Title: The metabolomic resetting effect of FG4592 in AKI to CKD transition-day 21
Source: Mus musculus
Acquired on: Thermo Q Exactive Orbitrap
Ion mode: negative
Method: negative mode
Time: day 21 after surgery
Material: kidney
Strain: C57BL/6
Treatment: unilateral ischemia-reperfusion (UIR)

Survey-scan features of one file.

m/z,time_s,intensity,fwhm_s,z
152.045,602,2.4e4,8,-
133.049,602,1.3e5,289,-
533.225,602,7.6e4,5,1
416.230,602,7.0e4,7,-
227.165,602,2.4e4,10,-
185.081,603,6.8e4,296,-
299.099,603,3.8e4,53,-
245.044,603,2.5e4,17,-
211.133,603,2.4e4,28,-
215.165,604,4.0e4,14,-
125.899,604,3.5e4,3,-
210.070,604,2.7e4,18,-
312.128,604,2.4e4,3,-
130.050,604,2.4e5,47,-
213.055,604,1.2e5,3,-
199.133,604,6.3e4,16,-
253.074,604,4.3e4,11,-
460.966,604,4.0e4,5,-
474.148,604,3.8e4,4,-
210.066,604,3.1e4,16,-
383.244,604,3.2e4,7,-
243.124,604,2.7e4,15,-
501.167,604,2.7e4,2,-
137.023,605,3.0e5,12,-
448.308,605,7.8e4,3,-
424.989,605,3.4e4,8,-
412.181,605,2.9e4,6,-
247.134,605,2.3e4,16,-
250.145,606,3.7e4,23,-
116.034,606,2.5e5,46,-
147.065,606,9.8e4,240,-
218.963,606,6.3e4,18,-
231.160,606,3.1e4,5,-
269.140,606,2.7e4,17,-
381.116,606,1.1e5,3,-
398.106,606,5.4e4,4,-
191.068,606,3.5e4,17,-
193.061,606,2.4e4,9,-
335.111,607,1.9e5,3,-
371.087,607,6.5e4,3,-
159.055,607,3.0e4,48,-
152.045,607,2.6e4,16,-
305.179,607,3.8e4,16,-
243.160,607,3.2e4,18,-
172.957,608,3.5e5,27,-
193.072,608,4.6e4,7,-
271.228,608,2.9e4,33,-
134.046,608,5.6e5,5,-
370.232,608,7.0e4,12,-
275.097,608,5.7e4,7,-
393.229,608,4.2e4,7,-
397.260,608,3.0e4,11,-
213.087,608,2.7e4,6,-
113.987,608,2.4e4,15,-
308.100,609,8.6e4,6,-
153.066,609,3.1e4,27,-
236.979,609,2.4e4,9,-
154.946,609,1.5e5,27,-
313.115,609,2.6e4,10,-
150.041,609,2.4e4,5,-
369.229,610,3.1e5,17,-
432.224,610,8.1e4,11,1
405.205,610,5.8e4,8,-
477.187,610,4.3e4,10,-
281.140,610,3.1e4,7,-
301.120,610,1.1e5,3,-
327.015,610,4.3e4,29,-
125.899,610,4.0e4,6,-
351.218,611,3.1e5,10,1
242.140,611,1.3e5,4,-
150.000,611,3.1e4,8,-
288.146,611,2.5e4,3,-
334.191,611,2.4e4,3,-
134.046,612,5.7e5,3,-
414.214,612,1.1e5,9,1
361.210,612,6.0e4,4,-
387.195,612,5.4e4,7,-
131.034,612,2.5e5,42,-
476.183,612,1.4e5,11,-
333.207,612,3.9e4,11,-
315.197,612,3.3e4,5,-
140.024,612,3.0e4,17,-
264.124,612,2.7e4,4,-
154.013,612,2.4e4,15,-
149.999,612,2.5e4,7,-
138.018,613,5.3e5,3,-
135.893,613,2.8e5,2,-
240.160,613,3.0e4,7,-
242.943,614,3.2e4,59,-
187.050,614,2.7e4,23,-
134.046,614,6.0e5,3,-
117.018,614,3.0e5,17,-
316.123,614,3.4e4,4,-
177.030,614,2.7e4,70,-
118.050,615,2.5e5,43,-
125.899,615,5.6e4,5,-
155.034,615,2.4e4,7,-
148.039,615,2.4e4,44,-
277.145,616,7.9e4,5,-
257.140,616,3.6e4,8,-
